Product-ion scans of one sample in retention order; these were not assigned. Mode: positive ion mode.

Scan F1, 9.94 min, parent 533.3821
[123.0476, 13]
[184.8881, 17]
[249.1096, 32]
[282.2803, 27]
[391.2256, 43]
[473.4023, 19]
[530.4159, 18]
[531.3038, 19]
[531.3786, 71]
[531.4355, 38]
[533.3821, 999]

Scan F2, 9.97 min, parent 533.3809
[80.9462, 9]
[99.0433, 9]
[137.0572, 9]
[184.8859, 12]
[249.1106, 14]
[251.0648, 12]
[252.0717, 11]
[282.2792, 33]
[284.8218, 10]
[391.2216, 38]
[392.2202, 11]
[530.4212, 12]
[531.3763, 98]
[531.4357, 29]
[531.4942, 13]
[533.3806, 999]

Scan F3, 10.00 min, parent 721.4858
[163.0742, 38]
[184.0736, 112]
[197.0772, 35]
[211.0964, 42]
[293.1767, 30]
[363.2153, 32]
[401.2982, 42]
[402.3145, 33]
[415.2786, 66]
[437.2199, 79]
[533.3815, 90]
[534.3892, 74]
[685.4185, 38]
[718.4867, 98]
[719.5022, 175]
[721.4824, 999]

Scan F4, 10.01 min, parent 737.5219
[167.9808, 72]
[184.0721, 62]
[185.9933, 76]
[209.0778, 29]
[249.1145, 35]
[264.2686, 62]
[282.2763, 73]
[401.3017, 38]
[415.2783, 49]
[421.2306, 31]
[511.2924, 46]
[536.4952, 38]
[554.5150, 126]
[555.5234, 51]
[575.5176, 29]
[734.4871, 77]
[735.4988, 111]
[737.5208, 999]

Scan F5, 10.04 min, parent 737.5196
[123.0444, 42]
[124.0915, 40]
[137.0589, 44]
[185.9896, 131]
[267.1183, 55]
[282.2834, 52]
[401.2998, 92]
[402.3083, 43]
[469.2753, 70]
[511.2956, 66]
[554.5236, 72]
[734.5372, 84]
[735.4927, 159]
[737.5168, 999]

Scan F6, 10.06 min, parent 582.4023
[132.9924, 26]
[181.0857, 43]
[184.8973, 33]
[195.0988, 27]
[197.0789, 36]
[222.1843, 81]
[251.1296, 41]
[283.2627, 32]
[284.8133, 47]
[558.0192, 108]
[561.3785, 28]
[578.6544, 32]
[579.3511, 30]
[579.4270, 180]
[579.6043, 31]
[579.6615, 108]
[580.4314, 79]
[580.5974, 32]
[580.6732, 26]
[582.4026, 999]

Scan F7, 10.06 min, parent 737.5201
[123.0413, 32]
[184.0719, 52]
[185.9895, 167]
[221.1163, 35]
[265.1420, 39]
[327.1350, 31]
[329.2424, 32]
[343.2173, 31]
[427.3223, 50]
[511.2893, 39]
[694.4822, 35]
[734.5150, 39]
[735.5045, 119]
[735.5471, 78]
[737.5201, 999]

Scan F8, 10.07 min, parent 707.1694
[109.1022, 10]
[123.0407, 26]
[149.0442, 11]
[181.0848, 8]
[184.0742, 27]
[197.0747, 9]
[211.0941, 9]
[223.0638, 30]
[224.0652, 14]
[225.0570, 21]
[281.0523, 13]
[283.0445, 11]
[285.0111, 9]
[286.0090, 8]
[289.2254, 9]
[297.0814, 11]
[323.1435, 9]
[343.0085, 11]
[355.0696, 29]
[356.0678, 39]
[357.0701, 45]
[358.0764, 14]
[360.0242, 12]
[361.0229, 12]
[372.1012, 18]
[373.1021, 15]
[374.1033, 12]
[419.2339, 9]
[427.3252, 10]
[524.5040, 24]
[525.5209, 13]
[564.5342, 11]
[703.4805, 10]
[704.5015, 20]
[705.4886, 51]
[707.1691, 999]

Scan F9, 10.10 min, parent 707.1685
[123.0427, 11]
[149.0456, 10]
[184.0730, 35]
[184.8877, 9]
[209.0788, 11]
[223.0614, 11]
[224.0602, 9]
[225.0579, 17]
[268.9958, 8]
[270.2744, 11]
[285.0129, 14]
[286.0101, 14]
[287.0093, 17]
[299.0620, 30]
[300.0635, 17]
[301.0625, 10]
[341.0174, 15]
[343.0160, 8]
[355.0665, 32]
[356.0735, 13]
[357.0681, 36]
[359.0309, 22]
[360.0231, 9]
[361.0262, 13]
[372.0971, 9]
[373.1002, 12]
[419.2082, 9]
[421.2256, 12]
[431.0808, 17]
[524.5023, 27]
[525.5052, 10]
[703.4792, 12]
[703.5103, 16]
[704.4902, 11]
[705.4944, 47]
[707.1704, 999]

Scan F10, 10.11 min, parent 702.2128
[123.0416, 91]
[149.0406, 54]
[167.0556, 133]
[184.0732, 535]
[223.0626, 396]
[224.0615, 102]
[225.0451, 233]
[266.9999, 72]
[267.9991, 56]
[281.0511, 170]
[285.0103, 262]
[287.0121, 53]
[297.0833, 59]
[298.0855, 56]
[299.0597, 350]
[300.0685, 95]
[301.0564, 72]
[341.0164, 198]
[342.0183, 69]
[355.0700, 999]
[356.0777, 201]
[357.0689, 245]
[359.0284, 369]
[360.0311, 99]
[361.0312, 114]
[371.1058, 207]
[372.1066, 108]
[373.0891, 57]
[417.2324, 50]
[419.2430, 137]
[429.0926, 198]
[430.0928, 94]
[445.1213, 62]
[524.5085, 166]
[699.4641, 91]
[700.4928, 80]

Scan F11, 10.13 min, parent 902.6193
[123.0415, 28]
[483.2430, 25]
[737.5234, 109]
[788.5657, 27]
[899.5998, 41]
[900.6080, 41]
[902.6177, 999]

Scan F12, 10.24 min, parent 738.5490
[484.3240, 12]
[738.5492, 999]

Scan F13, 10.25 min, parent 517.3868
[233.1147, 999]
[234.1178, 153]
[235.1301, 165]
[236.1352, 20]
[261.1456, 25]
[264.2704, 56]
[265.2689, 29]
[515.3865, 33]
[515.4454, 61]
[517.3848, 345]

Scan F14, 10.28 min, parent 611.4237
[104.1079, 56]
[123.0411, 38]
[137.0568, 49]
[184.0764, 105]
[197.0777, 61]
[205.0900, 33]
[261.1391, 35]
[283.2631, 65]
[295.1499, 44]
[331.1547, 51]
[425.3950, 37]
[608.4648, 77]
[611.4226, 999]

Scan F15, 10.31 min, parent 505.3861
[184.8885, 58]
[377.2319, 36]
[447.2563, 37]
[503.3712, 88]
[505.3857, 999]

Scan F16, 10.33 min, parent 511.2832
[123.0430, 57]
[142.9387, 999]
[181.0813, 53]
[193.0859, 61]
[224.2403, 58]
[242.2446, 53]
[262.2539, 46]
[293.1686, 52]
[451.2353, 49]
[478.4599, 51]
[496.4699, 150]
[509.2589, 81]
[509.3186, 47]
[509.5867, 70]

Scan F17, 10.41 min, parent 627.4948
[106.0508, 40]
[137.1333, 35]
[142.9391, 41]
[145.0610, 233]
[164.9208, 85]
[179.0716, 34]
[197.0793, 45]
[222.8775, 74]
[223.2046, 112]
[224.8762, 82]
[237.2218, 267]
[238.2286, 35]
[251.1238, 39]
[252.2340, 59]
[266.2496, 121]
[267.2492, 37]
[280.2256, 40]
[294.2435, 158]
[295.2493, 34]
[312.2561, 40]
[345.2055, 66]
[367.2612, 36]
[381.2774, 126]
[399.2881, 74]
[411.3621, 388]
[412.3647, 136]
[477.9885, 44]
[480.0017, 53]
[542.0156, 97]
[560.0142, 39]
[609.4843, 38]
[623.0382, 40]
[624.0333, 999]
[625.0336, 137]
[625.2888, 43]
[625.4184, 182]

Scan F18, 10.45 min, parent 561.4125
[123.0417, 40]
[123.1175, 29]
[143.1075, 37]
[197.0776, 28]
[249.1086, 27]
[280.2596, 35]
[282.2820, 61]
[307.1888, 27]
[310.3133, 48]
[327.3379, 26]
[375.2175, 24]
[501.3849, 26]
[558.4117, 30]
[559.3953, 138]
[559.5121, 98]
[561.4117, 999]

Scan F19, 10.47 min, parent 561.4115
[101.0611, 19]
[123.0420, 31]
[165.0887, 17]
[181.0882, 16]
[197.0766, 17]
[249.1081, 14]
[267.2676, 16]
[275.1257, 66]
[279.1625, 19]
[281.2947, 22]
[282.2789, 70]
[310.3103, 57]
[443.3090, 14]
[558.4332, 14]
[558.4987, 27]
[559.3116, 16]
[559.3992, 72]
[559.4771, 81]
[561.4134, 999]

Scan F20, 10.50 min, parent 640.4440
[164.9212, 80]
[209.0778, 37]
[222.8753, 37]
[237.1098, 29]
[253.0999, 28]
[279.1085, 36]
[283.2588, 48]
[295.1573, 35]
[311.2953, 63]
[312.2994, 34]
[324.2039, 82]
[385.1902, 30]
[411.3646, 34]
[473.3580, 32]
[603.4384, 77]
[604.4431, 41]
[637.3994, 47]
[637.4659, 46]
[638.3737, 39]
[640.4451, 999]

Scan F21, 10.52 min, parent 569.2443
[123.0427, 54]
[142.9376, 77]
[164.9210, 999]
[165.9187, 35]
[175.1509, 39]
[195.0624, 47]
[209.0780, 41]
[209.1336, 45]
[223.0950, 40]
[251.1280, 40]
[253.1024, 46]
[282.2816, 72]
[283.2826, 93]
[310.3042, 59]
[311.3132, 122]
[315.1598, 116]
[321.1651, 40]
[566.4481, 51]
[566.6255, 36]
[567.2940, 35]

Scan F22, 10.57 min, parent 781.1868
[184.0756, 27]
[223.0629, 37]
[263.1208, 17]
[266.9976, 21]
[281.0512, 38]
[283.0473, 28]
[284.8164, 17]
[285.0103, 31]
[286.0101, 15]
[287.0028, 17]
[297.0806, 18]
[299.0622, 63]
[300.0600, 31]
[301.0561, 34]
[341.0189, 32]
[343.0175, 22]
[355.0699, 77]
[356.0712, 92]
[357.0677, 91]
[358.0674, 54]
[359.0283, 46]
[360.0288, 27]
[361.0246, 46]
[371.1020, 47]
[372.1129, 16]
[373.0973, 26]
[411.3620, 15]
[429.0831, 27]
[430.0893, 18]
[431.0883, 33]
[432.0881, 28]
[501.2837, 19]
[524.5037, 16]
[778.5580, 35]
[779.5420, 20]
[781.1856, 999]

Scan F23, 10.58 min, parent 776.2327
[73.0472, 60]
[149.0436, 92]
[164.9216, 65]
[167.0569, 100]
[184.0724, 80]
[223.0644, 165]
[224.0648, 98]
[225.0434, 70]
[239.0938, 62]
[267.0009, 67]
[281.0515, 208]
[285.0098, 118]
[286.0139, 88]
[297.0819, 93]
[299.0630, 425]
[300.0622, 100]
[301.0633, 54]
[341.0171, 190]
[342.0130, 93]
[355.0711, 999]
[356.0705, 359]
[357.0654, 314]
[359.0287, 359]
[360.0306, 136]
[361.0390, 52]
[371.1022, 299]
[372.1032, 101]
[373.1028, 121]
[429.0874, 241]
[430.0867, 110]
[445.1213, 120]
[503.1107, 53]
[504.1116, 63]
[607.4511, 112]
[773.5334, 90]
[774.5351, 61]

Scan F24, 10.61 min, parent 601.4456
[315.1583, 36]
[317.1723, 999]
[318.1754, 205]
[319.1820, 50]
[411.3635, 32]
[412.3652, 34]
[599.4310, 38]
[601.4445, 344]

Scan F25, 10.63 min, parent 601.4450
[315.1577, 42]
[317.1728, 999]
[318.1760, 182]
[319.1805, 41]
[411.3624, 347]
[412.3663, 110]
[413.3678, 21]
[599.4240, 35]
[601.4438, 281]

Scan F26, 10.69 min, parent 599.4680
[317.1726, 338]
[318.1759, 58]
[411.3624, 999]
[412.3658, 339]
[413.3705, 51]

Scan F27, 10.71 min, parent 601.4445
[315.1553, 44]
[317.1728, 977]
[318.1756, 200]
[319.1847, 65]
[411.3620, 999]
[412.3666, 363]
[413.3706, 51]
[599.4261, 48]
[601.4440, 331]

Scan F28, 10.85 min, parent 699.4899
[123.0407, 27]
[164.0799, 22]
[181.0803, 24]
[184.0740, 46]
[195.1074, 23]
[197.0742, 44]
[237.1081, 32]
[286.2101, 34]
[287.1987, 61]
[288.2032, 24]
[329.1565, 23]
[339.2677, 23]
[355.0630, 46]
[363.1762, 47]
[369.2475, 25]
[395.2632, 46]
[409.2438, 20]
[413.2373, 37]
[414.2964, 23]
[415.2111, 42]
[417.2224, 83]
[427.2577, 149]
[429.2645, 21]
[457.2613, 92]
[458.2659, 24]
[532.4630, 46]
[533.4796, 24]
[554.4531, 39]
[555.4578, 26]
[638.4856, 25]
[669.4775, 552]
[670.4797, 225]
[671.4837, 41]
[672.4956, 22]
[697.4672, 64]
[699.4890, 999]

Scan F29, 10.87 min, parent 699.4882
[120.0033, 37]
[123.0429, 39]
[137.0566, 23]
[179.1023, 25]
[184.0728, 21]
[193.0848, 28]
[207.1378, 22]
[209.0778, 26]
[223.0953, 24]
[237.1093, 26]
[251.1233, 25]
[286.2114, 41]
[287.1956, 77]
[363.1765, 31]
[369.2448, 25]
[395.2683, 47]
[414.2993, 29]
[415.2121, 26]
[417.2243, 151]
[418.2317, 41]
[419.2346, 52]
[427.2559, 140]
[428.2495, 46]
[443.2434, 27]
[457.2659, 38]
[458.2603, 23]
[501.3876, 24]
[532.4668, 36]
[554.4526, 55]
[669.4808, 592]
[670.4805, 184]
[671.4820, 56]
[697.1204, 23]
[697.3359, 28]
[697.5044, 49]
[699.4885, 999]

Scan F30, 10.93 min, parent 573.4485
[123.0410, 45]
[137.0602, 41]
[137.0929, 44]
[142.9378, 63]
[164.9198, 121]
[181.0844, 72]
[193.0826, 40]
[209.0767, 66]
[237.1104, 59]
[238.2511, 96]
[253.1453, 46]
[255.1288, 50]
[261.1467, 999]
[262.1502, 213]
[263.1278, 46]
[267.1261, 39]
[275.1662, 85]
[289.1783, 153]
[298.3097, 47]
[329.1622, 55]
[411.3680, 58]
[441.2057, 44]
[515.4381, 41]
[571.3078, 44]
[571.4293, 84]
[573.4469, 798]

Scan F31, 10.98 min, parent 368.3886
[80.9474, 43]
[88.0778, 36]
[116.1044, 33]
[123.0411, 45]
[130.1202, 35]
[194.0855, 28]
[253.1418, 32]
[279.1543, 28]
[293.1344, 27]
[368.3873, 999]

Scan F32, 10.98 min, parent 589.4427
[123.0407, 27]
[181.0814, 37]
[211.0971, 19]
[221.1127, 18]
[223.0923, 19]
[249.1116, 23]
[265.1389, 17]
[275.1245, 23]
[295.1192, 23]
[311.1489, 38]
[455.9828, 20]
[558.0205, 88]
[559.0199, 21]
[586.0432, 32]
[587.3297, 17]
[587.4258, 70]
[587.5491, 96]
[589.4424, 999]

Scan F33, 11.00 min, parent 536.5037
[109.1012, 30]
[123.0409, 66]
[137.0601, 36]
[179.1079, 35]
[195.1013, 56]
[207.0923, 29]
[235.1299, 38]
[237.1099, 40]
[249.1467, 75]
[251.1265, 36]
[252.2682, 304]
[253.2731, 39]
[262.2525, 35]
[264.2686, 999]
[265.2720, 240]
[277.1390, 32]
[281.2971, 36]
[282.2772, 503]
[283.2809, 75]
[299.3058, 40]
[316.7958, 33]
[318.7919, 33]
[323.1429, 26]
[347.1759, 39]
[363.7916, 46]
[369.1513, 26]
[417.2184, 26]
[506.4910, 30]
[518.4910, 36]
[533.3068, 36]
[533.3605, 44]
[533.4171, 48]
[534.3864, 29]
[534.4282, 53]
[534.4819, 27]

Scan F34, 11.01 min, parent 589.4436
[123.0415, 48]
[137.0571, 63]
[165.0504, 53]
[181.0807, 31]
[197.0767, 30]
[219.0997, 25]
[231.1014, 26]
[276.1311, 32]
[277.1477, 26]
[303.1997, 35]
[310.3068, 30]
[329.1596, 31]
[333.2034, 41]
[455.9841, 25]
[475.9967, 31]
[558.0134, 135]
[559.0130, 36]
[586.0568, 81]
[587.0487, 35]
[587.4171, 130]
[587.4716, 77]
[587.5508, 159]
[589.4439, 999]

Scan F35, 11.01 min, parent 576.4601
[123.0403, 103]
[139.0772, 33]
[181.0842, 47]
[193.0838, 33]
[195.1039, 32]
[211.0936, 29]
[262.1432, 29]
[263.1209, 32]
[263.1637, 30]
[277.1390, 31]
[282.2720, 29]
[291.1968, 48]
[310.3097, 32]
[319.2301, 29]
[329.1542, 37]
[334.2413, 28]
[335.2386, 51]
[348.2541, 38]
[499.2911, 29]
[573.4479, 74]
[574.4468, 64]
[576.4606, 999]

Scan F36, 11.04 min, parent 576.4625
[123.0415, 50]
[137.0597, 32]
[153.0484, 28]
[164.9193, 23]
[181.0835, 62]
[193.0828, 36]
[195.0998, 21]
[223.0923, 26]
[235.1304, 23]
[237.1086, 35]
[271.1169, 21]
[291.1920, 37]
[334.2392, 75]
[335.1366, 21]
[573.4416, 100]
[574.3964, 31]
[574.4405, 45]
[576.4592, 999]

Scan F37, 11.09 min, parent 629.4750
[123.0421, 41]
[315.1586, 41]
[317.1719, 999]
[318.1740, 190]
[319.1700, 24]
[343.1958, 20]
[347.2209, 32]
[627.4529, 68]
[627.5421, 45]
[629.4774, 319]

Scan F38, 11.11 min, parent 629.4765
[315.1551, 21]
[317.1725, 999]
[318.1756, 196]
[319.1802, 28]
[627.4551, 41]
[627.5011, 47]
[629.4755, 309]

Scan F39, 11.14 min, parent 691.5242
[123.0411, 28]
[128.0291, 16]
[193.0789, 16]
[195.1010, 14]
[197.0775, 18]
[209.0738, 17]
[251.1241, 15]
[265.1049, 15]
[295.1467, 15]
[348.2554, 29]
[373.2726, 16]
[377.1987, 17]
[391.2441, 16]
[403.2519, 19]
[421.2732, 19]
[422.2742, 17]
[435.2862, 81]
[436.2807, 15]
[447.3501, 13]
[558.4851, 18]
[604.4945, 89]
[605.4962, 28]
[606.5135, 17]
[629.5348, 22]
[648.3640, 26]
[673.5118, 45]
[674.5130, 23]
[688.5145, 50]
[689.4037, 17]
[689.5150, 98]
[691.5223, 999]

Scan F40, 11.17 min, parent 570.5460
[69.0730, 38]
[97.0997, 45]
[109.1019, 85]
[123.0426, 133]
[137.0609, 60]
[179.0683, 38]
[181.0842, 81]
[197.0793, 39]
[211.0963, 41]
[223.0929, 46]
[231.0973, 59]
[240.2684, 58]
[251.1281, 56]
[254.2868, 73]
[261.1464, 82]
[266.2844, 399]
[267.2860, 102]
[268.2621, 218]
[269.2661, 51]
[280.3007, 89]
[284.2938, 835]
[285.2967, 185]
[291.1923, 62]
[298.3125, 81]
[302.3088, 106]
[326.3049, 117]
[516.5209, 38]
[534.5267, 393]
[535.5281, 150]
[536.5395, 48]
[550.5229, 48]
[552.5343, 999]
[553.5397, 459]
[554.5417, 83]
[567.4659, 52]
[570.5453, 80]

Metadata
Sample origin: Homo sapiens
Instrument: maXis
Preparation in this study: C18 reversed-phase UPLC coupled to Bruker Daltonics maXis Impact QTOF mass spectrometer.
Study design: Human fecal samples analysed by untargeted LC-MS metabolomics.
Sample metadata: material: feces; method: C18 reversed-phase UPLC, Bruker maXis Impact QTOF
Dataset: ONR - Human- QTOF
Accession: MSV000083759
